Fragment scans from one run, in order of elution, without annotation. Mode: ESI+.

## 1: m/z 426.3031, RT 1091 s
167.0555  100%
149.0450  63%
70.9585  29%
227.0221  13%
190.0714  13%
88.9690  9%
211.0275  8%
118.8928  7%
73.0476  7%
197.0214  6%
368.1843  6%
405.7902  6%
321.3421  6%
97.0676  5%
117.9615  5%

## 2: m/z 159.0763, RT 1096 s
71.0610  100%
113.0712  42%
118.0403  19%
132.0559  15%
72.0450  11%
87.0558  9%
66.0345  8%
117.9597  4%
105.0452  4%
117.0661  4%
88.0592  4%
135.9821  3%
101.9126  3%
73.9645  3%
76.9047  3%
87.9571  3%
72.0812  2%

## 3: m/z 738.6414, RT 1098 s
209.0480  100%
461.3296  24%
715.6270  22%
193.0533  7%
211.0633  3%
73.0475  3%
697.6151  3%
463.3449  2%

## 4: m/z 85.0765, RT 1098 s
85.0766  100%
68.0501  12%
58.0658  10%
51.9023  2%
79.0128  2%

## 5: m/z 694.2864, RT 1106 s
622.2796  100%
475.2130  21%
563.2659  20%
638.2728  18%
609.2709  18%
637.2648  17%
579.2606  15%
535.2324  13%
608.2925  12%
577.2433  11%
595.2568  10%
551.2275  9%
503.2082  8%
562.2595  8%
549.2498  7%
491.2072  7%
594.2432  7%
610.2811  6%
605.2383  6%
253.1328  6%
365.8036  6%
694.2800  6%

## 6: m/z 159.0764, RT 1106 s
71.0611  100%
113.0714  35%
118.0404  19%
132.0558  17%
87.0560  8%
72.0451  8%
66.0346  7%
88.0592  7%
117.9598  5%
105.0452  4%
83.0610  4%
59.0611  3%
85.0768  3%
91.0295  3%
135.9820  3%
60.0452  3%
136.0508  3%
67.8976  3%

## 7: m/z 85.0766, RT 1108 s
85.0767  100%
68.0502  14%
58.0659  8%
57.0454  2%

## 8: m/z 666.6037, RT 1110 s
171.0140  100%
153.0035  45%
391.3060  31%
643.5878  28%
155.0192  24%
137.0086  19%
194.0301  9%
178.0353  5%
121.0138  4%
414.3222  4%
389.2908  4%
162.0402  3%
625.5776  3%
407.3011  2%

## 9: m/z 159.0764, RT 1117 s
71.0610  100%
113.0713  45%
118.0403  21%
132.0559  19%
66.0345  9%
72.0451  7%
136.0505  7%
87.0558  6%
91.0296  5%
117.0660  4%
88.0593  4%
105.0452  3%
61.0291  3%
135.9819  3%
115.1010  2%
60.0451  2%
72.0813  2%
73.8832  2%
130.0265  2%
127.9034  2%

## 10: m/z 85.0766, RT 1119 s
85.0766  100%
68.0501  16%
58.0658  13%
66.0394  2%
56.0503  2%

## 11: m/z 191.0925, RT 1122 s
149.0824  100%
191.0930  31%
150.1029  23%
109.0764  21%
148.0871  18%
108.0560  14%
71.0611  13%
122.0716  13%
174.1029  12%
111.0921  11%
150.0854  10%
150.0663  10%
136.0870  9%
83.0609  9%
164.1182  7%
151.1107  7%
107.0606  6%
164.0819  5%
95.0608  5%
123.0921  5%
68.0501  5%
163.0978  5%

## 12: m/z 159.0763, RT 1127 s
71.0610  100%
113.0713  38%
118.0403  17%
132.0558  14%
66.0345  10%
72.0450  7%
136.0505  5%
88.0592  4%
83.0611  4%
87.0558  3%
105.0449  3%
91.0293  2%
117.0660  2%
117.9596  2%

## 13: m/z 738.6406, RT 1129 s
209.0480  100%
461.3296  24%
715.6270  21%
193.0532  5%
697.6155  3%
211.0635  3%
73.0474  3%
463.3456  3%

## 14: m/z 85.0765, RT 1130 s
85.0766  100%
68.0501  12%
58.0658  8%
56.0503  2%
63.0836  2%

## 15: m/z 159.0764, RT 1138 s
71.0611  100%
113.0713  33%
118.0403  18%
132.0558  11%
66.0345  10%
72.0450  8%
136.0508  4%
87.0558  3%
91.0296  3%
117.0661  2%
88.0590  2%

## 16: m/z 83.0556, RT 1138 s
57.0535  100%
56.0502  66%

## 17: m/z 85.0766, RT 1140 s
85.0766  100%
68.0501  15%
58.0658  13%
56.0501  4%
51.0702  2%

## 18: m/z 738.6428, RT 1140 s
209.0479  100%
461.3296  24%
715.6267  20%
193.0534  6%
73.0475  3%
211.0638  3%
463.3452  2%
697.6210  2%

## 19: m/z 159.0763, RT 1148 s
71.0610  100%
113.0713  30%
118.0403  17%
132.0557  13%
66.0345  12%
72.0450  8%
83.0610  4%
105.0451  4%
87.0558  3%
91.0297  3%
136.0507  3%
77.0139  2%

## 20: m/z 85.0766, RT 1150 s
85.0766  100%
68.0502  13%
58.0658  11%

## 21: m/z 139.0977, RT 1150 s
139.0980  100%
122.0715  26%
97.0765  20%
97.0639  13%
98.0717  13%
95.0609  9%
56.0502  9%
107.0608  8%
112.0872  8%
96.0561  7%
83.0610  6%
113.9641  6%
57.0455  5%
122.0799  5%
96.0812  5%
98.0481  5%
69.0454  4%
70.0658  4%
98.0799  4%
94.0657  4%
110.0719  4%
71.0610  4%

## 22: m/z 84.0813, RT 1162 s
57.0535  100%
56.0502  71%

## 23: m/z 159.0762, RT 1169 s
71.0610  100%
113.0713  35%
118.0402  24%
132.0558  14%
66.0345  12%
72.0451  7%
91.0294  6%
136.0508  4%
77.0140  3%
105.0450  2%
83.0609  2%
67.0297  2%
87.0559  2%
119.0482  2%
88.0591  2%

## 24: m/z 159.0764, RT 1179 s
71.0611  100%
113.0713  36%
118.0403  30%
132.0559  20%
66.0346  17%
72.0451  8%
136.0506  7%
105.0451  6%
91.0297  5%
83.0609  4%
119.0482  3%
117.0662  3%
77.0140  3%
87.0557  3%
67.0298  2%
60.0451  2%
150.0663  2%

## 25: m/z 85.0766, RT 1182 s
85.0766  100%
68.0502  13%
58.0658  10%
56.0501  2%
82.0659  2%

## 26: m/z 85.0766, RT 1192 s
85.0766  100%
68.0501  21%
58.0659  13%
57.0454  3%
57.0179  2%

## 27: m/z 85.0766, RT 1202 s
85.0766  100%
68.0501  14%
58.0658  13%

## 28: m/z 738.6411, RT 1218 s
209.0480  100%
461.3297  24%
715.6276  20%
193.0533  7%
73.0474  3%
211.0636  3%
463.3455  3%

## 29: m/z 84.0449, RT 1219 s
84.0450  100%
57.0535  54%
56.0502  39%

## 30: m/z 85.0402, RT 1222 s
85.0403  100%
68.0501  46%
58.0659  33%
56.0502  6%
73.9643  4%

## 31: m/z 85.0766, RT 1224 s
85.0766  100%
68.0501  16%
58.0658  16%

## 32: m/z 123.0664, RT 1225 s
123.0669  100%
82.0532  90%
81.0453  29%
96.0561  10%
95.0609  8%
54.0346  7%
96.0642  7%
96.0813  6%
68.0501  6%
106.0655  4%
80.0500  4%
96.0450  4%
55.0297  3%
69.0454  3%
70.0657  3%
83.0567  2%
106.0484  2%
81.0703  2%
83.0608  2%
69.0535  2%

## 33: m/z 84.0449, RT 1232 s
84.0450  100%
57.0535  64%
56.0502  40%

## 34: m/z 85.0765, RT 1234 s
85.0766  100%
68.0501  17%
58.0658  12%
57.9627  2%

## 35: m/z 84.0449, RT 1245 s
84.0450  100%
57.0535  53%
56.0502  39%
67.0297  1%

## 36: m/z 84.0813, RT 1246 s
57.0535  100%
56.0502  74%
67.0298  3%

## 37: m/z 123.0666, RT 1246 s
82.0531  100%
123.0668  81%
81.0453  24%
54.0346  13%
96.0560  11%
95.0606  9%
96.0811  7%
80.0500  7%
96.0642  7%
108.0560  5%
83.0566  4%
68.0500  4%
106.0658  3%
81.0705  3%
114.0663  3%
80.0442  3%
79.0548  2%
68.9809  2%
94.0009  2%

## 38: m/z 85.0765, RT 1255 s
85.0766  100%
68.0501  17%
58.0658  14%
56.0501  2%

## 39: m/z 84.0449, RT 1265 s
84.0450  100%
57.0535  51%
56.0502  35%
67.0297  1%

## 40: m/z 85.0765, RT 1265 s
85.0766  100%
68.0501  17%
58.0658  14%
66.0657  1%
51.9076  1%

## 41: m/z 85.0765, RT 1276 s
85.0766  100%
58.0658  17%
68.0500  16%

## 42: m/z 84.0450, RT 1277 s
84.0450  100%
57.0535  53%
56.0502  39%
67.0298  1%

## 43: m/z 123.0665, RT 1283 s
82.0531  100%
123.0669  88%
81.0453  15%
96.0562  10%
95.0608  6%
54.0346  6%
96.0642  4%
80.0501  4%
106.0654  4%
96.0811  4%
108.0561  3%
69.0535  3%
55.0297  3%
59.9454  2%

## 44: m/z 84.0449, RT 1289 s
84.0450  100%
57.0535  46%
56.0502  36%
67.0297  1%

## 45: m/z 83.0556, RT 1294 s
57.0535  100%
56.0502  76%
67.0297  2%

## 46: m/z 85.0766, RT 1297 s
85.0767  100%
58.0658  17%
68.0502  14%

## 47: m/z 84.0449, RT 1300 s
84.0450  100%
57.0536  50%
56.0502  37%
67.0296  1%

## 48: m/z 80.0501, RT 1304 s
80.0501  100%
53.0267  14%
54.0345  12%
52.0189  10%
53.0393  9%
53.0029  7%
53.0222  7%

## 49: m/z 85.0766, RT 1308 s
85.0766  100%
68.0502  14%
58.0659  13%

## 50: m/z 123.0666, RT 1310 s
82.0531  100%
123.0669  59%
81.0453  17%
96.0561  7%
95.0609  7%
54.0345  5%
96.0641  4%
96.0813  4%
106.0654  4%
80.0500  3%
55.0298  3%
69.0453  3%
68.0502  2%

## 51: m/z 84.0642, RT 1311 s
57.0536  100%
84.0643  73%
56.0502  69%
67.0298  3%

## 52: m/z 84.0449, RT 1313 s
84.0450  100%
57.0535  49%
56.0502  35%
67.0297  1%

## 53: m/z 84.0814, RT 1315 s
57.0535  100%
56.0502  60%
67.0298  4%

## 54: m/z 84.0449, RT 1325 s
84.0450  100%
57.0536  43%
56.0502  30%

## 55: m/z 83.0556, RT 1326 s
57.0535  100%
56.0502  76%
67.0298  3%

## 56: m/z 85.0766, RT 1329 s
85.0766  100%
68.0501  16%
58.0658  16%
52.0308  1%
63.9432  1%

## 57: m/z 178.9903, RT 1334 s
137.0823  100%
95.0609  15%
155.9747  4%
120.0559  4%
161.0822  4%
97.0402  4%
138.1027  3%
110.0717  3%
96.0561  3%
138.0663  3%
81.0453  3%
68.0502  3%
136.0871  2%
162.1025  2%
122.0716  2%

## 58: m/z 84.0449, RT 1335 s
84.0450  100%
57.0535  49%
56.0502  37%
67.0298  1%

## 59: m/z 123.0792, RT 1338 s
82.0531  100%
123.0796  18%
81.0452  11%
96.0643  5%
96.0815  4%
80.0502  3%
54.0347  3%
96.0562  3%
108.0562  3%
106.0656  2%
50.0531  2%
51.0654  2%

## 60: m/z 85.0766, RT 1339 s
85.0766  100%
58.0658  18%
68.0501  17%

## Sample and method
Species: Gossypium
Mass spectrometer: Q Exactive
Preparation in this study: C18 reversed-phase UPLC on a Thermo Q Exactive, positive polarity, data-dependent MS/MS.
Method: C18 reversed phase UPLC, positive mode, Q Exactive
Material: cotton leaves
Dataset: Massive Cotton pos gutcontent faeces
